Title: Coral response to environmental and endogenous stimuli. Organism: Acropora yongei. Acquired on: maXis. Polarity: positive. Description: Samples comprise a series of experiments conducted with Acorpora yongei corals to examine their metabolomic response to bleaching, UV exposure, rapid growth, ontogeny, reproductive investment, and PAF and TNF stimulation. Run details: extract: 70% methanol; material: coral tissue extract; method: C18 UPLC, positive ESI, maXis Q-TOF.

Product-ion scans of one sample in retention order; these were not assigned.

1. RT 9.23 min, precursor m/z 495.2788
strong (>30%): 131.0896 140.0278 151.1463 158.9640 167.9838 188.0746 191.1026 226.9500 243.2794 247.8733 270.3145 385.1643 394.3186 426.3431 429.2963 435.2393 455.3458 464.7409 492.4354 492.5077 493.2234 493.3615

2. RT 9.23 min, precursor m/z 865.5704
strong (>30%): 393.2986 394.3004 495.2950
medium (5-30%): 144.9859 226.9505 227.9522 272.0121 348.0685 372.9055 378.9094 395.2961 413.2717 451.2527 474.3864 489.0599 496.3003 497.3077 525.2360 591.4622 667.8382 728.4972 863.6153

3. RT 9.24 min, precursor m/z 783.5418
strong (>30%): 393.2957 413.2612
medium (5-30%): 174.9384 211.1209 227.0848 242.7893 310.9141 311.3179 378.9154 393.3419 394.3018 395.3091 396.3131 409.2578 414.2645 423.2248 438.5007 446.8945 462.8853 472.8983 587.4086 736.3989

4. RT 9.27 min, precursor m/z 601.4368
strong (>30%): 111.0068 137.0557 169.1005 173.1330 215.1396 242.9637 265.0665 303.1457 325.1606 326.9934 329.2537 484.3285 534.3580 541.3782 543.2181 553.3162 569.3569 597.1405 598.3666 599.3407 599.3745 599.4059

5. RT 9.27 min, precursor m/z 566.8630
strong (>30%): 158.9620 226.9524
medium (5-30%): 90.9777 150.1257 174.0797 176.9747 215.1484 231.2187 233.0775 252.8716 263.1325 276.2273 285.1798 294.9426 296.8651 299.1498 311.1642 313.2002 410.3386 433.3412 456.3416 565.3087

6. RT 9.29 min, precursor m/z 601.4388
strong (>30%): 117.0501 153.1300 158.9659 174.0847 189.0862 200.9437 216.9413 220.1186 267.1180 288.2291 291.1422 336.9171 370.1902 373.3521 384.3102 454.3451 531.3895 557.2784 559.4040 569.3800 599.4310 599.9053

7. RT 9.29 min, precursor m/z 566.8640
strong (>30%): 158.9652 226.9505
medium (5-30%): 173.0202 209.0644 247.1849 271.1665 275.1167 294.2064 295.1357 343.1337 362.9240 429.2860 430.2904 432.3428 449.3489 452.3535 463.3485 483.3021 499.2093 501.3370 565.2702 565.3591

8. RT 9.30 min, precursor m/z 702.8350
strong (>30%): 226.9513 294.9411 362.9228
medium (5-30%): 118.0816 149.0934 158.9596 273.0542 290.0633 295.9534 336.2489 341.3076 350.2744 368.9124 379.0806 402.1791 451.3255 463.2843 485.3182 532.3259 548.3644 636.4836 700.4022

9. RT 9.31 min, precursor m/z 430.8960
strong (>30%): 158.9625
medium (5-30%): 90.9738 90.9871 121.1002 128.9816 131.0876 144.1200 149.1275 159.1102 184.0736 184.8845 185.0794 223.0902 226.9530 227.9677 228.9514 306.2755 307.2375 319.1520 348.1918 385.3409 429.3273

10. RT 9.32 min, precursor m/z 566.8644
strong (>30%): 158.9637 226.9517
medium (5-30%): 121.0717 137.0975 153.0931 181.0860 184.1303 193.1250 194.1275 195.0686 200.9438 226.9832 227.9548 237.0684 242.1235 289.0880 323.0857 351.2473 406.3407 497.3169 507.3709 564.3716

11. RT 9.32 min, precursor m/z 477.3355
strong (>30%): 111.0822 135.0047 173.0988 179.0723 227.2021 297.1838 307.1887 360.1768 371.3092 393.3045 401.3614 418.3022 433.2289 433.3283 436.3038 437.3333 474.7793 475.3306 475.4048
medium (5-30%): 278.1986 438.3352 439.3562

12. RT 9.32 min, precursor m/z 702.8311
strong (>30%): 158.9617 226.9507
medium (5-30%): 184.0763 216.9267 271.0977 285.1593 362.9264 391.3296 430.9047 430.9660 498.8982 499.3161 547.3211 547.4329 576.3537 623.4367 631.8129 633.4147 635.4429 637.4087 699.4446 699.5336

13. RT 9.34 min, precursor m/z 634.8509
strong (>30%): 226.9505
medium (5-30%): 164.9179 166.0648 179.0290 184.0702 201.1236 226.8714 285.9654 293.2947 371.1736 445.3359 450.2929 459.2606 461.3357 485.3955 489.3736 501.3308 574.4468 613.2597 613.4667 631.4611 631.9857

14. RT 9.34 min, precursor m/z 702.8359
strong (>30%): 226.9507 362.9240
medium (5-30%): 106.9490 158.9646 215.0744 279.2509 283.2827 294.9402 310.9206 333.1093 363.9206 417.3366 431.9234 437.3337 438.5040 495.3376 498.8163 500.8363 576.1318 601.3735 637.5212 684.4256

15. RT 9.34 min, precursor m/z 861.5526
strong (>30%): 106.9490 137.0038 226.9508 280.9028 336.9159 426.3343 439.0251 454.5005 463.3384 489.3487 493.2271 493.3995 522.6068 571.0508 644.4947 677.2252 700.8159 718.8647 769.9030 796.5474 859.4782 859.5424

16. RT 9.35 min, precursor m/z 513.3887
strong (>30%): 107.9909 123.0832 125.0939 158.9646 242.9371 243.1084 261.1432 343.1804 352.3136 404.2878 408.7820 447.3542 476.3312 485.2420 511.2749 511.3486
medium (5-30%): 445.3275

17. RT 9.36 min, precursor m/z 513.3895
strong (>30%): 90.9790 117.0689 158.9591 174.9404 197.0963 226.9501 243.0955 243.9278 260.2430 287.2284 294.8640 443.2945 444.8061 447.3407 469.2638 473.3640 483.3228 497.3586 510.3131 511.2621 511.5817
medium (5-30%): 511.3926

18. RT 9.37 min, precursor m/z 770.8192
strong (>30%): 226.9501 430.9088
medium (5-30%): 158.9692 213.0532 218.9115 219.1353 228.9592 250.0752 261.2231 291.0082 294.9453 336.9336 362.9228 378.2227 418.3663 511.4061 529.3197 585.5219 626.5578 634.4634 643.4481 750.8373

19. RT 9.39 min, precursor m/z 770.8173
strong (>30%): 226.9520 362.9265 430.9156
medium (5-30%): 158.9640 166.0905 241.1079 248.0359 250.0825 257.0938 291.2294 294.9350 359.9035 377.2873 421.8961 424.8878 431.9482 462.3364 545.6209 570.3281 625.4485 634.4745 757.5009

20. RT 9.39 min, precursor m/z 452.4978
strong (>30%): 123.9436 140.0417 154.1631 165.0508 177.0930 199.0714 231.0572 242.2743 243.2914 309.1719 319.0371 337.2228 348.1830 385.1871 387.2718 391.3202 394.3022 402.4172 447.9015 450.3815 450.7406 450.7870

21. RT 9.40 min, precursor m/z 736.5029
strong (>30%): 148.0188 184.0695 185.0793 192.0008 215.0429 220.0331 226.9484 325.1564 362.9262 393.2985 425.1763 431.3087 453.5138 498.8918 508.3932 671.4698 733.4485
medium (5-30%): 146.9819 159.9723 326.8976 391.0105 447.2965

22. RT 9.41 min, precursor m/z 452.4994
strong (>30%): 107.0523 131.0784 165.0564 165.0896 183.0273 188.1131 193.0972 204.9098 264.1435 273.1823 303.1902 340.1576 345.1198 369.3596 371.1671 393.2134 397.9554 411.3221 415.3480 420.3070 448.1978 449.2053

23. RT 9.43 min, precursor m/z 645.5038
strong (>30%): 264.2661 502.5015 520.5070 521.5121
medium (5-30%): 181.0855 226.9501 230.0323 247.2345 265.2629 280.2586 306.9333 393.3075 443.2967 447.8853 500.4847 501.4901 503.4949 509.3364 518.4913 519.4931 522.5061 643.4854

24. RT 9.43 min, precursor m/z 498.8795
strong (>30%): 158.9636 226.9531
medium (5-30%): 143.0704 165.1201 184.0785 184.8895 227.9582 294.9464 295.0872 305.2481 319.1904 360.3384 395.3269 406.3077 429.1861 429.2990 432.1308 453.3393 455.3592 471.3499 497.3124 497.3307

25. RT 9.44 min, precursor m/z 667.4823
strong (>30%): 148.0127 226.9524 542.4875 560.5007
medium (5-30%): 158.9618 217.0874 251.1331 297.0974 311.2931 319.1478 385.1955 391.3178 408.1752 500.4763 514.8836 520.4895 542.2566 543.4953 561.5012 565.3636 649.5477 665.4988

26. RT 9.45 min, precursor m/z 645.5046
strong (>30%): 264.2676 502.4974 520.5058 521.5074
medium (5-30%): 91.0550 200.9493 230.0391 256.2619 262.2540 265.2640 280.2619 282.2792 443.3200 503.5016 504.5057 508.3451 518.5009 519.4837 522.5187 547.4335 627.5154 628.5335

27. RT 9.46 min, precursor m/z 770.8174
strong (>30%): 226.9518 362.9247 430.9104
medium (5-30%): 155.1058 158.9577 161.1417 184.0730 227.9595 274.2447 293.2738 294.9417 299.2031 375.2139 378.9179 381.2868 430.8564 430.9556 435.3294 437.1875 498.9015 593.2479 600.5184

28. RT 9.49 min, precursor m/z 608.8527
strong (>30%): 200.9501
medium (5-30%): 107.0358 124.9986 158.9679 163.0756 177.0458 184.0734 191.1331 201.9614 211.1008 219.1039 265.1337 301.0385 306.8849 307.0000 337.9278 354.1361 362.8517 377.2922 519.3647 527.3778 544.2936

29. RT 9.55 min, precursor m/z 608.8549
strong (>30%): 200.9519 336.9261
medium (5-30%): 129.9872 169.0668 181.1263 197.9702 201.9523 225.1073 226.9560 264.1244 265.9591 268.9414 377.3038 447.3730 494.3526 495.3531 537.4077 539.3674 573.3909 573.4481 589.4521 606.8378

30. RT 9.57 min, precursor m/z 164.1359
strong (>30%): 134.0961 135.1046
medium (5-30%): 93.0701 94.0673 97.0986 106.0665 118.0667 119.0766 120.0814 121.1026 122.0572 122.1144 136.1116 137.0559 137.1072 148.1105 149.1167 150.1266 162.1220 164.1398

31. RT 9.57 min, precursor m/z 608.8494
strong (>30%): 200.9526
medium (5-30%): 129.9851 139.0834 155.1465 177.1100 187.1105 215.1048 235.0966 235.1240 241.0939 265.1352 269.9690 283.0601 288.2400 291.1904 336.9335 339.2672 362.9203 372.1619 408.3098 446.9402 543.3812

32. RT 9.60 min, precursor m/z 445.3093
strong (>30%): 107.9659 158.9673 174.9417 175.9592 216.8943 221.0757 239.1842 264.0658 380.1390 443.3053 443.4829
medium (5-30%): 378.2710 429.2610 438.3178 442.7498

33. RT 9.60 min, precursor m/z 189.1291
strong (>30%): 134.0962 135.0984 149.1208
medium (5-30%): 102.9535 107.0852 128.9589 132.0783 136.0694 145.0868 147.0953 148.1108 150.1206 150.8408 159.0874 160.1057 174.1214 175.1313

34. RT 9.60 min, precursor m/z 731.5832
strong (>30%): 151.9501 377.3001
medium (5-30%): 95.0967 139.1111 184.0761 200.9502 215.1013 216.9236 224.0542 295.1936 336.2889 336.9346 378.3054 388.8372 430.9100 486.3401 499.3069 617.4768 618.4935 647.5013 729.4316 729.5109

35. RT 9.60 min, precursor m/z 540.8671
strong (>30%): 158.9657 200.9515
medium (5-30%): 127.0742 129.9882 132.0943 157.0956 173.0673 202.9515 226.9561 268.9219 291.8624 294.9783 296.3128 301.2182 377.3117 413.2133 455.3040 457.3149 472.7646 496.3495 499.3809 538.2377

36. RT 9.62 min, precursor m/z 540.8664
strong (>30%): 200.9506
medium (5-30%): 151.0778 158.9633 174.9572 197.9697 205.0691 226.9544 268.1104 268.9362 361.2722 394.0144 396.3328 401.3407 471.2939 475.3075 494.5504 499.3240 501.3183 522.1846 538.2878 538.5926 539.3541

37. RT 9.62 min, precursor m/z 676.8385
strong (>30%): 200.9503 226.9500 265.9608 336.9270 404.9157 404.9890 409.1570 442.8664 472.8996 540.8979 606.4440 609.0345
medium (5-30%): 158.9643 268.9421 392.3333 430.9173 437.2838 501.3896 503.3657 515.8823 521.3890 673.4610

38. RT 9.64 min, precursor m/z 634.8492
strong (>30%): 226.9521
medium (5-30%): 133.0591 155.0098 158.9623 193.1213 227.9561 228.9533 243.1898 245.1148 256.9702 265.9450 294.9410 355.1070 362.9295 389.7052 429.3107 429.3725 493.3481 497.3377 569.4702 613.4441 631.4359

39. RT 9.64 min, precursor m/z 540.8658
strong (>30%): 200.9546
medium (5-30%): 123.0827 134.9967 155.0247 158.9620 197.9756 204.9612 213.0892 239.0827 259.0834 265.9580 343.2295 403.3191 406.1681 455.3042 468.3484 494.3698 499.3275 500.3749 501.3192 501.3771 507.7967

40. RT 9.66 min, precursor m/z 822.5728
strong (>30%): 159.9695 200.9542 226.9488 242.9287 245.1267 279.2013 289.1313 294.9435 308.9869 362.9230 395.2201 420.8980 429.3015 441.3138 537.2445 546.8217 566.9025 568.9609 584.9026 667.8483 691.4702 819.4020

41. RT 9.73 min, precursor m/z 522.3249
strong (>30%): 151.0748 226.9539 253.1643 285.9278 306.8974 327.2323 336.9354 366.9101 377.2634 431.3388 444.3528 453.1894 461.3177 463.3460 481.3593 482.3725 502.1813 505.4288 519.3982 520.2653 520.3560 520.4858

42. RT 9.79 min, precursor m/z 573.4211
strong (>30%): 571.4315
medium (5-30%): 158.9588 200.9518 217.1241 219.1738 242.9189 265.9568 291.1817 315.1810 321.8620 333.2689 336.9339 369.3237 393.3106 432.3202 457.3217 472.2437 473.3948 501.4062 507.3910 569.8715 571.0361

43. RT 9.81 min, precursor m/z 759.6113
strong (>30%): 391.3178
medium (5-30%): 148.9330 158.9637 184.0759 192.9202 200.9563 226.9536 336.9213 353.9106 392.3168 393.2958 401.9434 430.9195 472.8970 502.5182 562.1653 625.4503 627.5325 659.3441 685.4400 698.5174 757.6454

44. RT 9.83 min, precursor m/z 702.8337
strong (>30%): 226.9500
medium (5-30%): 158.9659 178.9763 184.0809 286.1908 294.9354 362.9253 363.9242 426.1069 430.9130 431.9191 458.3992 498.9095 532.4202 545.4302 548.4182 617.4656 635.3865 659.3165 667.5181 700.5013
weak (<5%): 639.5095

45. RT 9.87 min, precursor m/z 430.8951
strong (>30%): 158.9641
medium (5-30%): 90.9755 111.0421 133.0588 149.0226 160.0349 169.9861 178.1303 226.9502 227.9612 273.0503 284.1513 292.1577 294.9435 308.2422 312.3016 333.2042 347.1296 428.3042 429.3071
weak (<5%): 276.0411 317.1704

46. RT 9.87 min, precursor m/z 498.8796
strong (>30%): 158.9634 226.9518
medium (5-30%): 90.9768 108.0572 156.9382 159.9669 184.2054 197.0802 205.1232 227.9573 230.9353 234.2144 259.7527 277.1698 298.9191 302.0921 366.9265 410.2565 423.9535 496.2599 496.3220 497.3689

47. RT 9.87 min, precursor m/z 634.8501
strong (>30%): 158.9631 226.9516
medium (5-30%): 90.9766 189.1350 227.9535 243.9472 250.1847 265.1369 294.9391 298.9078 312.1469 349.2278 362.9243 395.3387 425.2740 470.8488 499.3816 504.8713 517.4880 569.4019 573.3366 599.4519

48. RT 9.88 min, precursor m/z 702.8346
strong (>30%): 226.9505
medium (5-30%): 90.9773 158.9629 159.9644 216.8997 228.9529 294.9379 295.9492 359.8813 362.9261 363.9134 365.1750 430.9119 475.3984 476.8705 517.4382 566.9214 570.8898 596.4237 599.9624 700.3268
weak (<5%): 420.8776

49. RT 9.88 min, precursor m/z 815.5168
strong (>30%): 150.1959 158.9608 184.0758 191.1713 196.0673 200.9499 226.9527 270.9774 336.9213 391.3168 404.9130 410.8654 421.3881 430.9107 448.2686 459.9139 472.9124 473.9254 540.8806 647.8951 753.5250 812.6424

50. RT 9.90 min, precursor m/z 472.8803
strong (>30%): 200.9516
medium (5-30%): 130.0070 158.9626 226.9496 237.1134 248.1361 263.0795 336.9240 338.9756 405.3253 407.2744 407.3507 471.3147 471.3509
weak (<5%): 197.9805 201.9538 204.9975 265.9732 267.6995 268.9415 270.9754 317.1983

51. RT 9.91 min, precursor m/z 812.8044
strong (>30%): 226.9492 430.9126 472.8899 540.8836 608.8760
medium (5-30%): 158.9628 200.9453 265.9765 268.9611 294.9343 336.9318 362.9337 404.9143 406.9170 420.9097 431.9440 479.3721 676.8418 676.8809 719.8627 744.4608 751.5366

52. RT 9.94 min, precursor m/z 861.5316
strong (>30%): 184.0672 200.9541 226.9543 304.9692 319.9153 326.9842 346.1432 362.9211 401.1880 404.9077 419.2328 441.2290 442.2873 466.5175 520.2111 559.4954 608.8918 616.3134 645.5098 647.5187 695.3884 729.5000

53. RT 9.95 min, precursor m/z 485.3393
strong (>30%): 125.0604 129.9842 150.1297 158.9538 184.0807 197.9747 198.9644 226.9551 383.3336 442.3040 455.3509 456.3441 482.4659 483.5638
medium (5-30%): 335.8205

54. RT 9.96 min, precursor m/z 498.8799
strong (>30%): 158.9635 226.9505
medium (5-30%): 90.9732 123.0524 159.9678 160.8340 178.0825 182.8923 184.0704 227.9550 234.2174 235.1229 250.8777 252.8675 256.1249 257.1930 283.0888 294.9811 311.1771 378.8162 439.3342 496.8719

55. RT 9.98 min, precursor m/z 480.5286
strong (>30%): 129.9845 197.9780 213.1206 216.9202 218.9091 221.1497 226.8597 242.2808 244.2798 264.9327 265.1887 274.9246 298.1788 338.8221 343.2840 347.2853 350.9592 364.2399 439.3383 464.4704 477.3182 478.5320

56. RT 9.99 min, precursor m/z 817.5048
strong (>30%): 158.9646 184.0655 186.1369 201.9636 226.9509 237.1206 265.9664 270.9754 283.0227 327.2055 336.9255 338.9268 342.0693 352.1357 385.1887 407.8587 436.8820 483.2601 525.3787 544.9772 740.4620 815.5090

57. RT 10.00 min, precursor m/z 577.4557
strong (>30%): 107.9645 200.9527 210.1191 226.9538 231.1732 240.9699 252.8714 260.2380 265.0405 307.0179 319.2695 333.2015 388.8377 428.2848 489.3913 531.4449 540.8455 546.3672 557.4244 574.4682 575.4582 575.9479

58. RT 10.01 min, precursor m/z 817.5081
strong (>30%): 129.9867 158.9629 200.9525 227.9671 245.2233 270.9659 276.2461 293.2779 297.0595 298.1272 362.9249 384.3521 387.0412 421.3227 421.9030 442.3344 459.2013 464.3761 517.4652 518.8787 528.3646 813.5331

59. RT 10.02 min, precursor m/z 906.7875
strong (>30%): 158.9641 226.9519 362.9235 430.9151 498.8998 566.8936 567.8944 837.6326
medium (5-30%): 174.9361 242.9162 285.0510 295.9327 302.1163 364.9232 434.8821 499.8930 607.4781 629.4672 637.2052 836.6194 836.9499 857.4906

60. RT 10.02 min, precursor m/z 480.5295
strong (>30%): 107.0479 216.0417 216.9085 217.0551 223.0509 228.2748 230.1961 242.2901 257.2983 264.9262 265.9736 326.1398 329.2417 350.6797 413.2853 439.3676 440.3359 477.6617
